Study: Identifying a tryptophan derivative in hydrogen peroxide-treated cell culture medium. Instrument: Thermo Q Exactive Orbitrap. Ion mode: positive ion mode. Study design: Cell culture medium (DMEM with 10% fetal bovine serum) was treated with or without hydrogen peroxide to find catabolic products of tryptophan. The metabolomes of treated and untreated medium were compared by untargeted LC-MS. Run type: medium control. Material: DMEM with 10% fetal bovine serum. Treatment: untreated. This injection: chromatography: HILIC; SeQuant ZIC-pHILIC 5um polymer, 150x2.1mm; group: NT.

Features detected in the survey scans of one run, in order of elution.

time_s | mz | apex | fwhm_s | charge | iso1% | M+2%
409 | 128.1074 | 2.8e4 | 25 | - | - | -
409 | 244.6476 | 2.7e4 | 18 | - | - | -
410 | 91.0547 | 2.8e5 | 16 | 1 | 10 | -
410 | 363.0817 | 2.8e5 | 22 | - | - | -
410 | 190.0856 | 2.6e5 | 14 | - | - | -
410 | 377.1728 | 2.4e5 | 17 | 1 | 19 | -
410 | 331.1639 | 2.1e5 | 13 | 1 | 24 | -
410 | 124.0853 | 2.1e5 | 13 | - | - | -
410 | 364.0788 | 2.0e5 | 24 | - | - | -
410 | 244.0627 | 1.9e5 | 17 | - | - | -
410 | 341.1912 | 1.3e5 | 13 | - | - | -
410 | 148.0390 | 1.3e5 | 21 | - | - | -
410 | 217.1391 | 1.2e5 | 13 | - | - | -
410 | 220.0766 | 1.2e5 | 24 | - | - | -
410 | 152.1072 | 1.1e5 | 13 | - | - | -
410 | 140.0791 | 1.1e5 | 17 | - | - | -
410 | 223.0334 | 1.0e5 | 17 | - | - | -
410 | 366.1299 | 1.0e5 | 10 | - | - | -
410 | 353.1458 | 9.0e4 | 13 | - | - | -
410 | 204.1223 | 8.7e4 | 22 | - | - | -
410 | 105.0701 | 8.0e4 | 12 | - | - | -
410 | 199.1157 | 8.0e4 | 13 | - | - | -
410 | 93.0703 | 7.7e4 | 14 | - | - | -
410 | 121.0597 | 7.5e4 | 13 | - | - | -
410 | 161.1070 | 4.9e4 | 16 | - | - | -
410 | 110.0779 | 4.6e4 | 16 | - | - | -
410 | 190.0493 | 4.5e4 | 20 | - | - | -
410 | 77.0388 | 4.3e4 | 12 | - | - | -
410 | 166.6805 | 4.2e4 | 14 | - | - | -
410 | 363.1730 | 3.9e4 | 10 | - | - | -
410 | 518.2120 | 3.4e4 | 13 | - | - | -
410 | 327.0069 | 3.3e4 | 21 | - | - | -
410 | 442.2057 | 3.3e4 | 20 | - | - | -
410 | 141.0656 | 3.0e4 | 26 | - | - | -
410 | 620.2897 | 2.9e4 | 20 | - | - | -
410 | 115.4044 | 2.8e4 | 15 | - | - | -
410 | 146.1649 | 2.6e4 | 15 | - | - | -
410 | 133.8432 | 2.6e4 | 7 | - | - | -
411 | 149.0230 | 2.9e5 | 22 | 1 | 10 | -
411 | 121.0779 | 2.3e5 | 16 | - | - | -
411 | 115.0868 | 2.0e5 | 10 | - | - | -
411 | 362.0847 | 1.4e5 | 20 | - | - | -
411 | 158.0895 | 1.3e5 | 16 | - | - | -
411 | 114.0729 | 1.3e5 | 16 | - | - | -
411 | 102.0467 | 6.9e4 | 13 | - | - | -
411 | 119.0732 | 6.3e4 | 13 | - | - | -
411 | 760.5823 | 5.7e4 | 21 | 1 | 56 | -
411 | 421.1363 | 5.1e4 | 21 | - | - | -
411 | 98.0781 | 4.9e4 | 10 | - | - | -
411 | 115.0585 | 4.9e4 | 19 | - | - | -
411 | 254.0898 | 4.8e4 | 15 | - | - | -
411 | 205.1178 | 4.6e4 | 17 | - | - | -
411 | 904.7835 | 4.5e4 | 16 | - | - | -
411 | 122.0964 | 4.4e4 | 10 | - | - | -
411 | 628.3246 | 4.1e4 | 18 | - | - | -
411 | 461.6228 | 4.0e4 | 14 | - | - | -
411 | 353.4313 | 3.9e4 | 17 | - | - | -
411 | 534.1892 | 3.8e4 | 12 | - | - | -
411 | 444.4034 | 3.2e4 | 24 | - | - | -
411 | 552.2635 | 2.8e4 | 16 | - | - | -
411 | 115.4054 | 2.6e4 | 13 | - | - | -
413 | 201.0516 | 2.4e5 | 20 | - | - | -
413 | 198.0948 | 1.1e5 | 17 | - | - | -
413 | 276.1431 | 1.0e5 | 42 | - | - | -
413 | 174.1063 | 9.2e4 | 14 | - | - | -
413 | 182.0806 | 8.3e4 | 16 | - | - | -
413 | 387.1999 | 7.8e4 | 13 | - | - | -
413 | 341.1549 | 6.0e4 | 13 | - | - | -
413 | 98.9846 | 5.7e4 | 21 | - | - | -
413 | 245.0587 | 5.0e4 | 26 | - | - | -
413 | 404.2168 | 4.8e4 | 8 | - | - | -
413 | 165.4993 | 4.3e4 | 16 | - | - | -
413 | 364.2680 | 4.2e4 | 13 | - | - | -
413 | 168.0683 | 4.1e4 | 22 | - | - | -
413 | 407.1370 | 4.1e4 | 18 | - | - | -
413 | 300.2886 | 3.9e4 | 26 | - | - | -
413 | 130.0862 | 3.9e4 | 5 | - | - | -
413 | 279.2532 | 3.9e4 | 16 | - | - | -
413 | 295.2085 | 3.8e4 | 29 | - | - | -
413 | 186.9374 | 3.3e4 | 17 | - | - | -
413 | 105.0661 | 2.9e4 | 15 | - | - | -
413 | 379.1382 | 2.8e4 | 12 | - | - | -
413 | 104.1073 | 2.7e4 | 13 | - | - | -
413 | 255.0181 | 2.6e4 | 16 | - | - | -
413 | 100.5304 | 2.6e4 | 17 | - | - | -
414 | 176.0717 | 2.8e5 | 14 | - | - | -
414 | 129.0785 | 9.1e4 | 14 | - | - | -
414 | 467.1872 | 5.0e4 | 17 | - | - | -
414 | 528.2399 | 4.7e4 | 8 | - | - | -
414 | 295.1507 | 4.4e4 | 24 | - | - | -
414 | 103.0360 | 4.4e4 | 12 | - | - | -
414 | 302.1227 | 4.2e4 | 16 | - | - | -
414 | 159.1124 | 4.0e4 | 18 | - | - | -
414 | 133.8420 | 2.8e4 | 20 | - | - | -
415 | 166.0504 | 1.9e5 | 24 | - | - | -
415 | 116.0555 | 4.2e4 | 21 | - | - | -
415 | 284.1247 | 4.1e4 | 15 | - | - | -
415 | 74.1085 | 2.8e4 | 75 | - | - | -
416 | 73.0766 | 3.1e5 | 5 | - | - | -
416 | 220.1173 | 1.7e5 | 8 | - | - | -
416 | 305.1232 | 1.3e5 | 8 | - | - | -
416 | 126.0661 | 1.1e5 | 21 | - | - | -
416 | 114.0663 | 9.3e4 | 5 | - | - | -
416 | 140.0814 | 8.4e4 | 5 | - | - | -
416 | 137.0817 | 5.7e4 | 5 | - | - | -
416 | 269.0997 | 5.1e4 | 9 | - | - | -
416 | 128.0818 | 4.7e4 | 9 | - | - | -
416 | 89.0715 | 4.7e4 | 9 | - | - | -
416 | 151.0973 | 4.2e4 | 19 | - | - | -
416 | 87.0558 | 3.7e4 | 9 | - | - | -
416 | 199.1685 | 3.6e4 | 121 | - | - | -
416 | 138.0659 | 3.0e4 | 12 | - | - | -
416 | 85.0765 | 2.7e4 | 9 | - | - | -
418 | 226.0232 | 3.2e4 | 25 | - | - | -
418 | 74.0854 | 2.9e4 | 42 | - | - | -
419 | 138.0427 | 3.2e4 | 14 | - | - | -
420 | 137.0456 | 5.9e4 | 18 | - | - | -
420 | 250.0419 | 4.5e4 | 30 | - | - | -
420 | 218.0709 | 4.1e4 | 23 | - | - | -
420 | 347.1339 | 4.0e4 | 18 | - | - | -
420 | 574.1690 | 3.0e4 | 15 | - | - | -
420 | 153.0705 | 2.7e4 | 11 | - | - | -
422 | 189.0728 | 2.6e4 | 9 | - | - | -
423 | 214.0637 | 1.5e5 | 19 | 1 | 7 | -
423 | 190.1068 | 1.2e5 | 198 | - | - | -
423 | 204.0989 | 8.1e4 | 21 | - | - | -
423 | 247.1410 | 3.9e4 | 24 | - | - | -
423 | 148.0602 | 3.1e4 | 19 | - | - | -
423 | 221.0745 | 3.0e4 | 18 | - | - | -
423 | 396.9148 | 2.9e4 | 16 | - | - | -
424 | 228.0970 | 1.4e5 | 17 | 1 | 9 | -
424 | 174.0756 | 1.2e5 | 19 | - | - | -
424 | 164.0374 | 6.0e4 | 17 | - | - | -
424 | 299.1090 | 3.2e4 | 15 | - | - | -
424 | 146.0268 | 2.9e4 | 14 | - | - | -
427 | 113.0478 | 3.7e5 | 14 | - | - | -
427 | 128.9535 | 2.2e5 | 10 | - | - | -
427 | 137.9837 | 2.7e4 | 12 | - | - | -
428 | 86.0606 | 1.6e5 | 16 | - | - | -
429 | 229.0940 | 5.7e4 | 18 | - | - | -
429 | 141.0507 | 3.0e4 | 18 | - | - | -
429 | 286.0886 | 2.8e4 | 13 | - | - | -
431 | 221.0913 | 3.3e5 | 20 | 1 | 12 | -
431 | 124.0870 | 1.9e5 | 30 | - | - | -
431 | 183.0870 | 1.1e5 | 16 | - | - | -
431 | 262.1639 | 3.1e4 | 22 | - | - | -
432 | 86.0822 | 1.4e5 | 5 | - | - | -
432 | 216.0573 | 4.6e4 | 9 | - | - | -
432 | 155.0447 | 2.6e4 | 13 | - | - | -
433 | 168.0763 | 1.1e5 | 17 | - | - | -
434 | 203.0808 | 8.2e4 | 20 | - | - | -
434 | 213.0924 | 4.2e4 | 18 | - | - | -
436 | 212.0381 | 1.9e5 | 8 | - | - | -
436 | 188.1274 | 9.2e4 | 17 | - | - | -
436 | 387.1522 | 3.8e4 | 15 | - | - | -
437 | 139.0887 | 2.8e5 | 18 | - | - | -
437 | 133.0707 | 1.5e5 | 17 | - | - | -
437 | 140.1247 | 4.0e4 | 6 | - | - | -
437 | 221.0971 | 3.5e4 | 20 | - | - | -
437 | 131.6851 | 2.6e4 | 7 | - | - | -
439 | 86.0825 | 3.1e5 | 11 | - | - | -
439 | 242.0755 | 1.4e5 | 20 | - | - | -
439 | 329.1411 | 6.3e4 | 12 | - | - | -
439 | 180.1450 | 5.5e4 | 19 | - | - | -
439 | 295.1043 | 3.3e4 | 15 | - | - | -
439 | 185.0568 | 3.2e4 | 15 | - | - | -
439 | 278.0779 | 3.1e4 | 16 | - | - | -
440 | 86.1116 | 3.6e5 | 16 | 1 | 5 | -
440 | 173.1279 | 3.1e5 | 13 | 1 | 8 | -
440 | 139.1488 | 2.9e5 | 16 | - | - | -
440 | 94.0655 | 2.1e5 | 16 | - | - | -
440 | 136.0754 | 1.8e5 | 16 | - | - | -
440 | 133.1271 | 1.5e5 | 16 | - | - | -
440 | 178.1066 | 1.2e5 | 16 | - | - | -
440 | 144.1016 | 8.3e4 | 17 | - | - | -
440 | 92.0945 | 7.8e4 | 15 | - | - | -
440 | 370.2325 | 7.0e4 | 18 | - | - | -
440 | 177.0874 | 7.0e4 | 21 | - | - | -
440 | 285.1772 | 6.8e4 | 16 | - | - | -
440 | 240.2061 | 6.4e4 | 31 | - | - | -
440 | 263.1954 | 6.4e4 | 15 | - | - | -
440 | 183.0824 | 5.2e4 | 18 | - | - | -
440 | 408.2215 | 4.9e4 | 18 | - | - | -
440 | 253.0549 | 4.4e4 | 17 | - | - | -
440 | 120.0445 | 4.3e4 | 12 | - | - | -
440 | 416.2590 | 4.0e4 | 13 | - | - | -
440 | 228.1224 | 3.8e4 | 14 | - | - | -
440 | 432.2369 | 3.7e4 | 15 | - | - | -
440 | 277.1499 | 3.3e4 | 5 | - | - | -
440 | 183.1850 | 2.9e4 | 26 | - | - | -
440 | 161.1006 | 2.6e4 | 8 | - | - | -
441 | 231.0731 | 3.1e5 | 16 | 1 | 15 | -
441 | 176.0652 | 3.0e5 | 18 | 1 | 7 | -
441 | 154.0834 | 1.4e5 | 16 | - | - | -
441 | 760.5828 | 5.6e4 | 20 | - | - | -
441 | 87.0792 | 4.5e4 | 16 | - | - | -
441 | 342.1688 | 4.2e4 | 18 | - | - | -
441 | 351.1879 | 3.7e4 | 13 | - | - | -
441 | 213.1226 | 3.4e4 | 56 | - | - | -
441 | 350.2057 | 3.3e4 | 21 | - | - | -
